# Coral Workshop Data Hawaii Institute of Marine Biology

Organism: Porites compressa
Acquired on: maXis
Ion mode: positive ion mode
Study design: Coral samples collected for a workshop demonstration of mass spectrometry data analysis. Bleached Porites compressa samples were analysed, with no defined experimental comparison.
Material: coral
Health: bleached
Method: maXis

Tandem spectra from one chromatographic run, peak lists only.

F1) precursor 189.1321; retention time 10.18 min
[105.044,14]
[108.901,9]
[118.067,12]
[120.080,10]
[120.963,15]
[128.964,11]
[131.965,15]
[134.097,60]
[135.101,10]
[144.956,13]
[145.090,14]
[146.097,13]
[148.109,29]
[148.148,11]
[149.120,100]
[150.119,15]
[159.092,11]
[160.112,11]
[161.098,15]
[171.095,14]
[173.111,18]
[174.112,13]

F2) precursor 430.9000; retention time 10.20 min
[90.975,13]
[107.967,14]
[129.028,14]
[129.986,8]
[136.114,13]
[156.932,12]
[158.964,100]
[180.103,12]
[226.951,57]
[228.950,11]
[245.073,13]
[252.879,10]
[311.299,11]
[312.296,9]
[317.127,15]
[343.191,9]
[371.157,15]
[374.323,10]
[428.253,9]
[428.306,9]
[429.246,11]
[429.329,10]

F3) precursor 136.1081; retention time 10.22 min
[91.054,4]
[93.062,2]
[94.075,3]
[103.051,5]
[104.048,2]
[105.061,3]
[105.931,1]
[106.066,20]
[107.074,4]
[109.022,4]
[115.056,3]
[118.067,1]
[119.073,7]
[120.081,64]
[120.152,1]
[121.088,100]
[121.147,1]
[122.091,11]
[124.078,4]
[134.096,13]

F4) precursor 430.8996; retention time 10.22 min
[90.977,23]
[156.933,8]
[158.965,100]
[160.879,7]
[160.972,11]
[164.933,10]
[177.132,10]
[226.949,71]
[227.949,10]
[244.084,14]
[249.917,10]
[275.086,15]
[295.155,6]
[311.292,12]
[312.308,9]
[346.884,12]
[378.331,4]
[382.279,7]
[397.287,4]
[429.214,10]
[429.271,10]
[429.322,18]

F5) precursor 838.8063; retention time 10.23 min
[90.977,12]
[200.954,12]
[216.929,11]
[226.953,68]
[228.957,10]
[253.155,12]
[255.934,9]
[265.960,10]
[294.945,44]
[336.923,11]
[362.930,44]
[363.921,16]
[404.936,12]
[430.916,100]
[432.933,12]
[441.288,10]
[472.897,13]
[498.901,29]
[561.441,11]
[566.894,24]
[701.405,14]
[765.788,10]

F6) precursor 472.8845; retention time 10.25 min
[90.976,13]
[123.047,21]
[135.006,17]
[158.971,14]
[197.975,14]
[200.953,100]
[219.103,14]
[226.955,63]
[268.055,15]
[268.847,12]
[270.980,19]
[310.836,13]
[310.934,17]
[336.927,32]
[338.258,12]
[442.225,14]
[457.253,17]
[457.334,15]
[470.269,18]
[470.355,13]
[471.267,15]
[471.342,39]

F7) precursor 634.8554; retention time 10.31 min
[147.041,5]
[158.964,26]
[159.966,4]
[200.971,4]
[226.954,100]
[228.955,4]
[258.910,4]
[294.941,9]
[319.300,4]
[330.105,4]
[362.928,10]
[375.940,4]
[379.254,5]
[426.863,4]
[438.867,4]
[492.171,5]
[497.293,4]
[500.382,4]
[519.059,4]
[565.145,4]
[632.545,5]
[633.102,4]

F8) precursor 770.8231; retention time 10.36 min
[158.965,14]
[200.950,8]
[226.952,100]
[230.936,6]
[294.939,8]
[299.158,6]
[354.903,8]
[362.927,29]
[363.929,9]
[364.930,6]
[397.191,6]
[430.907,25]
[431.917,9]
[432.928,6]
[498.909,7]
[502.841,6]
[587.859,6]
[636.771,6]
[666.828,6]
[684.571,6]
[702.944,6]
[729.085,6]

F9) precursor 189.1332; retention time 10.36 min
[108.903,7]
[118.966,9]
[119.062,12]
[121.090,19]
[134.096,100]
[135.141,10]
[148.112,9]
[149.120,96]
[151.123,7]
[159.094,13]
[160.110,10]
[171.087,10]
[173.111,17]
[173.879,4]
[174.133,12]
[175.134,13]

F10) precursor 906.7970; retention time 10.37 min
[199.032,13]
[226.952,31]
[242.928,24]
[282.984,13]
[294.935,25]
[362.927,67]
[363.927,15]
[411.877,15]
[428.896,13]
[430.915,100]
[430.967,15]
[465.035,15]
[498.903,41]
[499.897,16]
[566.888,50]
[567.884,19]
[599.848,13]
[634.872,25]
[702.853,15]
[837.379,13]
[866.756,14]
[902.632,14]

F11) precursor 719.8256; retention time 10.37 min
[158.966,28]
[200.954,15]
[215.027,15]
[226.772,15]
[226.952,100]
[240.962,16]
[243.944,29]
[265.960,28]
[294.934,15]
[336.935,22]
[362.931,30]
[378.906,16]
[379.926,32]
[394.890,18]
[430.920,22]
[443.309,16]
[448.853,21]
[448.941,19]
[514.897,15]
[533.342,17]
[633.410,19]
[692.855,16]

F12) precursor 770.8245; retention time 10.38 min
[120.989,8]
[150.132,7]
[158.967,17]
[226.952,100]
[294.947,21]
[314.909,8]
[342.867,7]
[354.888,10]
[359.899,7]
[362.927,95]
[363.932,12]
[413.278,7]
[430.919,42]
[460.011,11]
[498.903,17]
[499.362,9]
[560.866,7]
[566.877,8]
[570.878,7]
[620.510,8]
[701.430,7]
[708.867,8]

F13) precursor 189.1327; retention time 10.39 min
[100.956,9]
[103.055,11]
[106.062,10]
[120.076,12]
[134.095,100]
[135.101,21]
[145.081,12]
[147.092,12]
[149.120,43]
[150.122,10]
[151.121,8]
[161.116,10]
[172.117,9]
[174.115,8]

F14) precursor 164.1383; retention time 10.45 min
[91.055,5]
[106.062,6]
[107.077,6]
[119.068,6]
[120.081,24]
[121.088,13]
[122.100,7]
[130.063,4]
[131.075,5]
[132.079,3]
[134.097,85]
[135.104,100]
[136.107,24]
[146.096,18]
[147.080,6]
[147.104,6]
[148.085,8]
[148.111,20]
[149.119,26]
[150.129,7]
[154.083,6]
[161.098,6]

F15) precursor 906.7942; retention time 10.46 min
[135.005,20]
[158.963,55]
[180.962,20]
[226.950,78]
[294.945,20]
[362.930,66]
[363.926,18]
[388.973,15]
[430.914,99]
[431.047,17]
[498.898,100]
[499.906,29]
[501.806,16]
[556.852,18]
[566.885,41]
[568.375,15]
[572.848,15]
[635.892,15]
[639.883,15]
[640.820,18]
[660.532,15]
[835.307,15]

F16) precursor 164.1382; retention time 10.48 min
[105.071,7]
[106.044,7]
[107.086,6]
[108.081,6]
[110.091,6]
[117.068,9]
[118.058,6]
[120.080,23]
[121.086,7]
[129.068,6]
[131.073,6]
[132.086,7]
[134.098,77]
[135.104,100]
[136.107,16]
[136.847,6]
[146.092,7]
[147.101,6]
[148.111,38]
[148.131,6]
[149.119,42]
[150.127,7]

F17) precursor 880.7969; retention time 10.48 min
[158.964,17]
[226.954,100]
[227.950,16]
[352.911,16]
[362.925,20]
[364.931,18]
[404.919,16]
[408.226,18]
[430.922,15]
[431.922,16]
[472.912,15]
[502.882,18]
[537.922,15]
[608.872,48]
[676.863,25]
[696.795,18]
[732.825,17]
[737.239,19]
[744.828,16]
[794.760,16]
[812.833,15]
[825.781,23]

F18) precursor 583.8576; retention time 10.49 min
[135.002,25]
[165.058,12]
[174.941,11]
[175.950,10]
[182.964,13]
[200.951,10]
[215.074,11]
[226.119,11]
[226.952,100]
[227.952,10]
[242.922,10]
[243.942,48]
[245.163,19]
[257.071,10]
[294.130,10]
[307.149,11]
[316.911,13]
[354.929,10]
[465.799,15]
[502.471,12]
[581.333,10]
[583.856,10]

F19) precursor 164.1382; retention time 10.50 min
[104.047,4]
[106.064,9]
[107.074,7]
[108.076,5]
[115.050,4]
[119.070,4]
[120.080,29]
[121.089,16]
[122.095,9]
[134.097,74]
[135.104,100]
[136.108,6]
[137.012,4]
[144.061,7]
[144.080,5]
[146.106,6]
[147.101,4]
[148.115,23]
[149.120,17]
[149.141,4]
[150.123,5]
[162.136,6]

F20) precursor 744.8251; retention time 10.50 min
[216.914,11]
[226.953,48]
[236.987,12]
[265.959,25]
[295.158,12]
[336.932,66]
[336.985,12]
[401.965,16]
[402.943,14]
[404.907,49]
[406.952,12]
[430.912,27]
[447.130,16]
[465.211,12]
[469.926,33]
[472.906,100]
[474.941,26]
[476.829,14]
[498.884,15]
[505.880,12]
[537.925,13]
[608.882,23]

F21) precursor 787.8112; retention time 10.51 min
[158.966,47]
[200.951,20]
[216.931,17]
[219.062,20]
[226.953,100]
[227.087,17]
[242.945,16]
[294.940,30]
[309.129,20]
[310.934,16]
[336.915,16]
[336.944,18]
[362.925,33]
[378.897,26]
[446.895,22]
[447.909,24]
[472.892,19]
[496.923,18]
[584.116,19]
[617.578,22]
[760.761,18]
[786.021,17]

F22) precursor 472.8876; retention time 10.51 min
[123.042,11]
[129.992,11]
[132.993,10]
[135.001,8]
[158.958,11]
[197.972,9]
[200.952,100]
[201.959,12]
[202.996,11]
[226.950,29]
[227.960,8]
[265.960,8]
[266.954,10]
[268.961,23]
[270.978,10]
[336.933,10]
[366.891,9]
[415.321,10]
[453.240,8]
[470.260,13]
[471.328,13]
[471.365,11]

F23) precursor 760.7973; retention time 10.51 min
[135.005,29]
[158.966,13]
[200.949,21]
[203.129,14]
[226.953,100]
[243.937,15]
[295.107,14]
[336.927,19]
[337.928,16]
[352.910,17]
[354.894,18]
[357.950,13]
[363.927,13]
[374.863,14]
[390.241,13]
[404.911,36]
[420.884,21]
[430.913,18]
[514.877,20]
[537.874,16]
[573.801,20]
[696.936,14]

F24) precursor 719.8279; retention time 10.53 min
[158.965,45]
[200.956,19]
[226.953,100]
[227.955,19]
[242.924,18]
[243.949,29]
[258.919,18]
[310.836,18]
[310.925,22]
[311.923,24]
[336.919,25]
[362.923,33]
[378.107,19]
[378.916,35]
[379.110,23]
[406.977,25]
[423.260,23]
[425.868,18]
[456.917,18]
[594.930,20]
[649.550,18]
[659.596,19]

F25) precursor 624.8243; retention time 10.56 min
[132.989,9]
[135.000,9]
[158.964,14]
[193.077,10]
[200.952,23]
[216.923,32]
[218.919,17]
[226.950,100]
[235.131,10]
[237.116,8]
[247.920,11]
[267.136,7]
[288.167,8]
[294.946,14]
[352.890,9]
[352.922,11]
[375.179,9]
[406.896,10]
[437.870,8]
[485.197,9]
[557.397,9]
[621.343,7]

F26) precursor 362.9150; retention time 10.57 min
[90.974,21]
[158.965,100]
[159.968,23]
[161.020,32]
[193.079,23]
[215.071,25]
[226.950,29]
[230.047,17]
[230.075,24]
[240.064,19]
[240.267,21]
[241.058,23]
[242.054,25]
[243.064,17]
[245.219,23]
[309.024,18]
[324.362,21]
[345.251,19]
[361.172,26]
[361.202,31]

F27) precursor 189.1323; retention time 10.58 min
[106.905,11]
[131.066,7]
[134.096,100]
[134.176,10]
[135.100,26]
[135.922,7]
[145.080,13]
[148.097,8]
[149.118,63]
[150.119,16]
[152.951,7]
[159.090,15]
[160.108,11]
[161.118,10]
[171.098,11]
[172.114,9]
[174.118,11]
[175.131,10]
[177.151,10]

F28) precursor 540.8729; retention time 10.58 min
[129.992,11]
[135.002,28]
[158.963,30]
[184.889,8]
[195.053,8]
[200.952,100]
[200.990,10]
[201.956,10]
[202.956,9]
[207.134,17]
[220.203,7]
[226.950,39]
[242.937,9]
[270.985,10]
[319.232,8]
[326.908,8]
[336.930,13]
[373.157,11]
[506.861,10]
[537.583,9]
[538.396,11]
[539.338,11]

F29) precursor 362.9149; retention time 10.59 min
[90.977,12]
[134.097,7]
[156.942,13]
[158.966,100]
[203.141,19]
[220.094,12]
[226.953,27]
[232.061,16]
[240.061,11]
[251.047,6]
[251.199,10]
[305.171,9]
[347.169,11]
[361.200,15]

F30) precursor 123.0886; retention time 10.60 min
[91.055,15]
[92.051,12]
[103.063,19]
[105.956,19]
[106.065,100]
[106.089,13]
[107.074,78]
[108.074,13]
[120.084,15]
[121.091,39]
[123.091,23]

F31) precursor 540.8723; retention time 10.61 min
[90.972,14]
[132.988,10]
[135.003,12]
[158.962,22]
[193.091,12]
[200.953,100]
[216.931,10]
[226.959,19]
[236.213,13]
[242.944,12]
[263.166,11]
[265.957,13]
[266.977,11]
[300.102,9]
[327.204,9]
[336.927,10]
[336.985,10]
[372.366,10]
[488.838,13]
[505.294,9]
[539.214,10]
[539.279,12]

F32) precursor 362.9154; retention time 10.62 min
[90.978,29]
[91.990,18]
[149.117,17]
[156.948,15]
[158.965,100]
[159.821,7]
[226.953,55]
[227.021,11]
[232.061,21]
[240.065,21]
[255.100,26]
[289.165,16]
[295.125,15]
[361.250,14]

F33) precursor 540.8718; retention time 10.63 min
[112.121,11]
[129.986,14]
[132.966,13]
[132.989,11]
[135.005,12]
[158.961,13]
[162.943,10]
[173.074,12]
[197.981,12]
[200.954,100]
[226.954,20]
[231.098,12]
[265.967,21]
[269.033,14]
[270.982,18]
[301.114,12]
[310.195,10]
[334.306,12]
[336.920,11]
[348.183,11]
[351.160,10]
[515.222,10]

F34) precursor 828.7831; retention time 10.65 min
[106.950,15]
[129.991,14]
[145.024,14]
[147.008,17]
[158.963,37]
[226.950,100]
[285.936,15]
[352.895,55]
[362.929,22]
[412.840,14]
[420.885,21]
[422.887,14]
[430.920,22]
[431.920,24]
[488.874,33]
[488.904,16]
[488.992,15]
[498.889,17]
[540.901,18]
[556.889,17]
[557.875,16]
[760.567,14]

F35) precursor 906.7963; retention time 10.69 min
[158.962,19]
[226.952,66]
[242.931,16]
[265.963,12]
[285.135,11]
[294.939,18]
[307.121,9]
[326.920,10]
[362.928,46]
[363.928,10]
[430.916,100]
[465.006,10]
[498.898,24]
[499.904,21]
[566.886,37]
[634.859,18]
[668.824,10]
[702.863,19]
[777.802,12]
[796.844,11]
[809.874,12]
[839.835,10]

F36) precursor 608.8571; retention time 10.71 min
[129.988,16]
[158.963,27]
[200.953,100]
[201.954,13]
[226.959,23]
[230.933,12]
[259.922,11]
[265.962,15]
[270.981,20]
[274.152,11]
[283.262,21]
[299.031,10]
[340.905,10]
[351.182,10]
[385.178,14]
[395.223,10]
[515.898,11]
[521.300,12]
[546.345,10]
[554.783,13]
[606.400,11]
[606.878,10]

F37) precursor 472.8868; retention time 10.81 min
[135.001,32]
[158.966,10]
[187.057,11]
[197.972,8]
[200.953,100]
[226.950,28]
[238.919,15]
[266.969,9]
[267.950,8]
[268.935,12]
[269.977,13]
[270.981,17]
[336.919,15]
[337.273,9]
[360.334,12]
[363.176,7]
[371.181,12]
[415.151,15]
[470.319,13]
[470.359,8]
[471.214,7]
[471.245,9]

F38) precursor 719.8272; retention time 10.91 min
[176.067,13]
[183.064,14]
[226.952,100]
[242.924,24]
[243.939,15]
[244.933,18]
[267.159,14]
[270.977,16]
[276.934,14]
[294.937,14]
[310.949,14]
[336.923,14]
[362.930,13]
[374.929,15]
[378.922,22]
[404.920,13]
[442.983,13]
[447.190,15]
[472.901,14]
[499.905,13]
[606.403,15]
[646.780,18]

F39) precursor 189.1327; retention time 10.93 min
[106.071,8]
[129.959,5]
[134.097,100]
[135.101,23]
[142.105,7]
[149.121,38]
[149.185,4]
[150.126,10]
[158.102,12]
[159.092,7]
[161.104,8]
[162.121,11]
[173.108,12]
[174.126,19]

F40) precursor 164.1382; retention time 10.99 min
[80.998,5]
[91.054,4]
[94.061,6]
[103.056,4]
[105.059,4]
[107.073,11]
[108.083,5]
[119.077,6]
[120.082,32]
[120.150,6]
[121.088,10]
[132.086,5]
[133.074,4]
[133.095,5]
[134.097,74]
[135.105,100]
[136.110,8]
[146.097,5]
[147.109,4]
[148.111,17]
[149.121,18]
[150.127,9]

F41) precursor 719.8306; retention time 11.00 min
[132.989,16]
[140.966,16]
[158.965,21]
[174.941,16]
[226.952,100]
[227.957,23]
[242.924,20]
[243.946,18]
[244.978,15]
[265.957,28]
[285.956,15]
[311.939,17]
[336.930,16]
[352.927,16]
[362.920,23]
[379.922,24]
[388.220,17]
[430.905,15]
[447.908,18]
[448.015,17]
[668.820,14]
[686.449,14]

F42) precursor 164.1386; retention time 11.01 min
[91.055,4]
[93.064,5]
[106.067,10]
[107.068,7]
[116.058,6]
[117.068,4]
[118.065,4]
[120.081,19]
[121.088,7]
[122.082,5]
[122.100,4]
[123.049,2]
[133.076,4]
[134.096,61]
[135.104,100]
[136.031,2]
[136.109,27]
[137.019,3]
[146.098,5]
[148.112,21]
[149.119,21]
[150.121,8]

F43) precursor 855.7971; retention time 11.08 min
[158.964,35]
[200.955,19]
[226.954,100]
[243.942,19]
[245.959,21]
[265.976,18]
[270.975,21]
[294.931,18]
[310.023,24]
[362.926,65]
[379.912,18]
[430.915,25]
[446.883,26]
[447.902,54]
[466.874,19]
[497.394,20]
[498.887,21]
[519.939,20]
[605.472,18]
[650.875,27]
[652.308,22]
[692.845,23]

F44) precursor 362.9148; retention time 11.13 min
[90.978,9]
[148.110,12]
[158.964,100]
[164.083,8]
[165.050,12]
[176.981,10]
[205.091,10]
[226.030,10]
[226.952,26]
[230.058,20]
[232.058,8]
[253.070,9]
[261.043,3]
[268.318,8]
[360.236,7]
[361.196,12]

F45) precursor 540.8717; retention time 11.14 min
[129.984,16]
[132.989,12]
[135.002,29]
[136.003,10]
[158.972,10]
[187.145,11]
[200.953,100]
[200.985,14]
[201.954,9]
[208.946,11]
[226.955,19]
[265.967,17]
[266.853,12]
[270.972,9]
[271.054,11]
[280.993,9]
[282.279,9]
[315.902,9]
[360.904,8]
[454.822,9]
[459.226,11]
[464.332,10]

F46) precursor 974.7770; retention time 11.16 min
[158.969,19]
[226.954,92]
[226.979,17]
[265.961,14]
[270.982,26]
[283.129,13]
[288.948,17]
[294.943,16]
[336.938,15]
[362.930,14]
[381.287,14]
[404.912,16]
[430.912,100]
[431.913,14]
[446.916,15]
[498.906,66]
[507.893,13]
[566.890,44]
[634.873,34]
[702.863,45]
[767.778,16]
[826.835,14]

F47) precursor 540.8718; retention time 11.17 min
[129.988,15]
[130.991,16]
[132.987,17]
[135.002,34]
[149.020,14]
[162.940,20]
[173.080,16]
[174.021,16]
[200.955,100]
[226.955,40]
[243.944,14]
[244.986,13]
[294.943,13]
[322.874,12]
[335.037,14]
[377.206,11]
[410.212,12]
[437.192,13]
[503.249,16]
[506.280,16]
[507.768,16]
[538.356,13]

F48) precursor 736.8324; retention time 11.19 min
[158.968,17]
[176.992,17]
[200.953,32]
[226.951,100]
[295.941,19]
[362.925,37]
[383.158,18]
[430.911,59]
[432.908,22]
[498.896,22]
[499.892,20]
[501.954,19]
[531.871,17]
[532.869,17]
[537.912,19]
[547.364,17]
[563.348,20]
[566.884,24]
[608.914,19]
[634.885,30]
[698.819,20]
[734.541,18]

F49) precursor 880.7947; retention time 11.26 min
[135.005,15]
[158.966,16]
[226.950,100]
[242.939,18]
[336.927,25]
[362.923,15]
[399.106,15]
[404.916,14]
[412.229,14]
[454.067,14]
[605.898,16]
[608.887,35]
[609.890,16]
[674.891,17]
[676.885,31]
[729.849,15]
[745.863,15]
[770.858,14]
[771.869,14]
[812.817,23]
[814.878,15]
[852.979,16]

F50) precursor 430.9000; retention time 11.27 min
[90.977,16]
[104.993,12]
[109.047,11]
[110.856,7]
[156.955,10]
[158.903,11]
[158.965,100]
[159.969,6]
[160.970,14]
[161.015,12]
[162.943,11]
[179.122,9]
[226.951,85]
[228.956,8]
[293.138,8]
[311.291,25]
[346.066,12]
[358.293,10]
[387.271,8]
[393.291,9]
[428.307,8]
[429.156,10]

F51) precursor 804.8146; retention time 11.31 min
[90.979,20]
[132.994,16]
[158.967,21]
[200.957,35]
[216.917,21]
[216.938,16]
[226.955,100]
[265.987,27]
[270.976,16]
[294.937,23]
[362.926,31]
[371.162,17]
[394.880,20]
[430.914,30]
[472.906,18]
[498.896,35]
[566.890,32]
[600.856,16]
[600.898,21]
[666.922,18]
[703.838,17]
[735.814,21]

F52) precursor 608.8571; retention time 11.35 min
[135.001,14]
[158.966,19]
[189.050,13]
[200.953,100]
[201.951,16]
[202.951,14]
[202.988,12]
[207.134,12]
[226.953,29]
[237.107,10]
[249.112,10]
[268.954,13]
[270.983,11]
[283.266,11]
[336.930,15]
[371.150,12]
[378.935,12]
[379.940,15]
[411.240,10]
[494.049,10]
[527.202,12]
[556.872,11]

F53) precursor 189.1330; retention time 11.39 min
[101.955,17]
[103.057,16]
[106.905,19]
[116.950,16]
[117.062,16]
[128.064,13]
[134.096,100]
[135.107,12]
[148.116,17]
[149.122,99]
[149.158,5]
[150.127,21]
[159.089,12]
[159.107,15]
[160.120,17]
[173.108,20]
[174.115,14]
[187.123,10]
[189.132,10]

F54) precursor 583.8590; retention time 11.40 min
[92.989,22]
[107.967,18]
[158.964,36]
[179.967,16]
[197.966,13]
[226.950,100]
[236.140,14]
[242.933,18]
[243.942,36]
[291.155,17]
[308.742,14]
[308.853,20]
[315.057,15]
[319.019,20]
[323.220,24]
[336.929,16]
[394.875,20]
[404.921,23]
[430.943,22]
[459.264,16]
[491.138,14]
[581.326,27]

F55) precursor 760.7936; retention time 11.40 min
[150.974,16]
[174.957,17]
[200.957,15]
[226.951,100]
[227.958,17]
[265.958,18]
[270.977,16]
[282.958,19]
[336.923,23]
[352.903,18]
[352.909,38]
[354.907,28]
[362.944,19]
[404.911,20]
[420.887,20]
[422.898,18]
[430.914,16]
[439.863,17]
[487.225,16]
[489.886,15]
[583.881,17]
[699.667,16]

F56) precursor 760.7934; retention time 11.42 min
[158.966,24]
[168.017,15]
[226.951,100]
[243.943,12]
[268.938,11]
[276.941,13]
[284.016,11]
[352.895,32]
[354.898,14]
[362.932,36]
[403.943,12]
[420.891,21]
[420.970,12]
[422.879,25]
[430.906,19]
[430.951,12]
[472.888,14]
[490.824,12]
[611.987,12]
[706.844,11]
[758.584,12]
[758.597,11]

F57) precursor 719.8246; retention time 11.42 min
[130.995,26]
[158.966,17]
[200.947,18]
[226.951,100]
[227.953,20]
[256.963,20]
[259.037,20]
[294.946,23]
[309.988,21]
[310.927,20]
[324.112,20]
[362.927,33]
[379.051,20]
[380.946,18]
[428.966,17]
[434.899,27]
[445.268,21]
[467.227,18]
[467.351,23]
[472.912,26]
[481.015,17]
[552.929,19]

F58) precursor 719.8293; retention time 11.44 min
[147.010,14]
[158.965,55]
[200.956,16]
[226.951,100]
[242.921,23]
[267.065,15]
[294.950,16]
[305.171,16]
[311.935,32]
[313.037,15]
[336.934,17]
[350.955,19]
[362.919,16]
[365.110,16]
[378.904,30]
[393.978,16]
[416.906,16]
[447.901,16]
[461.024,15]
[478.849,15]
[507.091,15]
[518.185,15]

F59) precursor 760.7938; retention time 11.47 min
[84.889,16]
[158.964,29]
[159.969,16]
[210.996,19]
[216.920,25]
[222.083,16]
[226.953,100]
[265.970,16]
[284.907,40]
[294.941,32]
[336.929,25]
[350.932,16]
[354.897,20]
[362.928,61]
[394.895,16]
[420.888,34]
[422.888,20]
[430.910,29]
[456.849,16]
[472.902,20]
[544.881,20]
[671.590,20]

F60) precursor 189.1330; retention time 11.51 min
[91.054,11]
[105.073,14]
[120.965,11]
[131.059,10]
[134.096,100]
[135.099,26]
[139.183,4]
[144.088,14]
[145.088,9]
[146.099,14]
[148.113,34]
[149.121,70]
[150.123,30]
[158.095,12]
[159.093,15]
[160.110,10]
[161.104,8]
[169.859,5]
[171.103,11]
[172.112,20]
[173.111,14]
[174.125,19]
